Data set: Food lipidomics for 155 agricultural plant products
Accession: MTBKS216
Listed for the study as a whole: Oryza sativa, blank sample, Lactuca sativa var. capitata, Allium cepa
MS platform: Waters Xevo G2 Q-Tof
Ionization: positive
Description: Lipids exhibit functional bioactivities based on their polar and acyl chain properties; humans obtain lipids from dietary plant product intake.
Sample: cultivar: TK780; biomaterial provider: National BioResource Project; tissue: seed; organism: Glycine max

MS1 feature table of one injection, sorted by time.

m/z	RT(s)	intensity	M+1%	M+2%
190.9616	7	1.0e3	-	-
269.1373	7	8.0e2	-	-
181.0861	7	6.8e2	-	-
103.9594	7	5.7e2	-	-
246.1664	8	9.8e2	-	-
211.0916	8	9.1e2	-	-
243.1183	8	6.2e2	-	-
257.1374	8	6.1e2	-	-
170.1268	8	1.6e3	-	-
185.0811	8	6.1e2	-	-
193.1210	8	7.4e2	-	-
288.1775	9	9.9e2	-	-
155.1025	9	6.1e2	-	-
281.1693	9	9.0e2	-	-
237.1125	9	8.2e2	-	-
253.1844	9	6.1e2	-	-
169.1222	9	5.7e2	-	-
195.1264	9	7.4e2	-	-
212.1337	9	6.6e2	-	-
199.1295	9	5.8e2	-	-
197.1169	9	1.2e3	-	-
274.1674	10	1.4e3	-	-
262.1605	10	6.6e2	-	-
170.1294	10	1.8e3	-	-
211.1350	10	1.7e3	-	-
101.0613	10	8.9e2	-	-
288.1843	10	7.2e2	-	-
139.1129	10	8.0e2	-	-
205.0861	10	1.1e3	-	-
195.1380	10	8.7e2	-	-
193.1433	10	8.0e2	-	-
257.1319	10	6.5e2	-	-
213.1111	11	1.8e3	-	-
255.1230	11	7.2e2	-	-
304.1783	11	5.7e2	-	-
103.9555	11	6.1e2	-	-
141.0910	11	1.0e3	-	-
153.0920	11	1.0e3	-	-
123.0854	11	7.5e2	-	-
277.1758	11	7.0e2	-	-
187.1303	11	5.8e2	-	-
260.1480	12	1.0e3	-	-
199.1019	12	1.0e3	-	-
283.1529	12	6.6e2	-	-
109.1022	12	6.3e2	-	-
195.1330	12	8.6e2	-	-
182.1841	12	8.3e2	-	-
271.1472	12	7.0e2	-	-
211.1705	12	6.3e2	-	-
183.1386	12	6.2e2	-	-
257.1416	12	6.2e2	-	-
244.1593	12	9.0e2	-	-
139.0693	12	7.6e2	-	-
269.1773	12	6.7e2	-	-
391.2828	12	8.4e2	-	-
239.1330	12	7.4e2	-	-
285.1701	12	6.4e2	-	-
225.1466	12	6.2e2	-	-
239.1239	13	1.1e3	-	-
227.2020	13	9.3e2	-	-
267.1206	13	9.0e2	-	-
193.1237	13	8.7e2	-	-
253.1750	13	8.4e2	-	-
318.1925	13	6.5e2	-	-
225.1119	13	1.1e3	-	-
273.1750	13	6.1e2	-	-
139.0553	13	6.0e2	-	-
183.1338	14	5.7e2	-	-
227.1248	14	1.9e3	-	-
251.1625	14	8.7e2	-	-
265.1505	14	7.2e2	-	-
251.1234	14	6.3e2	-	-
360.1489	15	2.5e3	-	-
311.1256	15	1.6e3	-	-
327.1206	15	1.5e3	-	-
209.1171	15	1.4e3	-	-
281.0729	15	1.4e3	-	-
127.0395	15	1.4e3	-	-
343.1163	15	1.2e3	-	-
295.0948	15	1.2e3	-	-
269.1118	15	8.9e2	-	-
227.1994	15	8.9e2	-	-
288.1801	15	7.9e2	-	-
223.1326	15	7.2e2	-	-
269.1730	15	5.8e2	-	-
130.1594	16	2.2e3	-	-
140.0690	16	1.8e3	-	-
188.0706	16	1.7e3	-	-
119.0896	16	1.6e3	-	-
205.0889	16	1.5e3	-	-
134.1179	16	1.4e3	-	-
145.0502	16	1.2e3	-	-
339.1195	16	9.8e2	-	-
239.0688	16	9.2e2	-	-
255.1943	16	7.3e2	-	-
180.0872	16	5.8e2	-	-
233.0421	17	1.9e3	-	-
117.0916	17	1.1e3	-	-
241.0828	17	1.1e3	-	-
273.0744	17	9.8e2	-	-
435.1253	17	9.6e2	-	-
107.0726	17	6.4e2	-	-
217.0679	18	2.2e3	-	-
135.1019	18	2.0e3	-	-
205.0973	18	2.0e3	-	-
225.1102	18	1.5e3	-	-
382.0821	18	9.4e2	-	-
287.0874	18	9.1e2	-	-
217.1047	18	8.1e2	-	-
277.0454	19	2.1e3	-	-
281.0966	19	1.3e3	-	-
211.0965	19	1.1e3	-	-
439.0939	19	1.1e3	-	-
447.1339	19	8.0e2	-	-
170.0864	19	6.8e2	-	-
101.0599	19	6.0e2	-	-
475.1232	20	1.5e3	-	-
267.1570	20	1.1e3	-	-
288.1853	20	7.2e2	-	-
459.1293	20	6.9e2	-	-
163.1326	21	2.0e3	-	-
251.1871	21	1.3e3	-	-
213.1129	21	1.3e3	-	-
207.1595	21	7.0e2	-	-
283.1502	21	6.1e2	-	-
265.2051	21	5.7e2	-	-
195.1361	22	1.5e3	-	-
188.9606	22	1.2e3	-	-
237.1880	22	8.0e2	-	-
137.0964	22	6.4e2	-	-
179.1073	22	6.2e2	-	-
183.1372	22	5.9e2	-	-
167.1065	23	1.3e3	-	-
237.1488	23	9.8e2	-	-
302.1555	23	7.7e2	-	-
165.0905	23	6.0e2	-	-
226.1792	24	2.0e3	-	-
241.1449	24	1.0e3	-	-
229.1083	24	6.3e2	-	-
274.1656	24	9.5e2	-	-
195.1009	24	7.5e2	-	-
171.0929	24	5.7e2	-	-
155.1069	25	1.8e3	-	-
260.1511	25	1.3e3	-	-
272.1479	25	7.9e2	-	-
199.1676	25	7.2e2	-	-
267.1200	25	6.6e2	-	-
199.1322	25	6.6e2	-	-
239.1264	25	1.6e3	-	-
245.1384	25	1.5e3	23	-
269.2467	25	9.2e2	-	-
275.1994	26	1.3e3	-	-
245.1824	26	1.2e3	-	-
197.1136	26	7.4e2	-	-
318.1930	26	6.1e2	-	-
223.1718	26	5.8e2	-	-
139.0498	26	1.1e3	-	-
257.1364	26	7.7e2	-	-
239.1564	26	7.6e2	-	-
141.0874	26	7.2e2	-	-
183.1400	26	5.9e2	-	-
146.9809	26	2.0e3	-	-
269.1380	26	9.8e2	-	-
302.1940	26	5.9e2	-	-
226.1809	27	1.9e3	-	-
195.1319	27	1.1e3	-	-
177.0543	27	8.0e2	-	-
215.1281	27	1.0e3	-	-
193.1579	27	6.6e2	-	-
243.1224	27	7.8e2	-	-
153.0936	27	7.1e2	-	-
119.0933	27	6.9e2	-	-
283.1535	27	6.3e2	-	-
179.1037	27	5.8e2	-	-
351.2157	27	1.1e3	-	-
137.0975	27	8.4e2	-	-
318.1410	27	8.2e2	-	-
211.1676	27	7.8e2	-	-
269.1328	27	7.7e2	-	-
123.1176	27	7.2e2	-	-
230.1416	27	6.1e2	-	-
199.1740	28	1.4e3	-	-
157.0868	28	1.0e3	-	-
218.1390	28	8.0e2	-	-
103.9560	28	7.1e2	-	-
151.1137	28	6.9e2	-	-
185.1175	28	1.2e3	-	-
223.1300	28	8.7e2	-	-
181.1230	28	7.6e2	-	-
255.1581	28	1.7e3	-	-
244.1574	28	1.5e3	-	-
187.0964	28	8.2e2	-	-
272.1898	28	6.1e2	-	-
195.1402	29	1.1e3	-	-
229.1489	29	1.1e3	-	-
139.1139	29	8.4e2	-	-
201.1125	29	1.4e3	-	-
213.1493	29	9.8e2	-	-
293.2111	29	7.4e2	-	-
211.1311	29	2.0e3	-	-
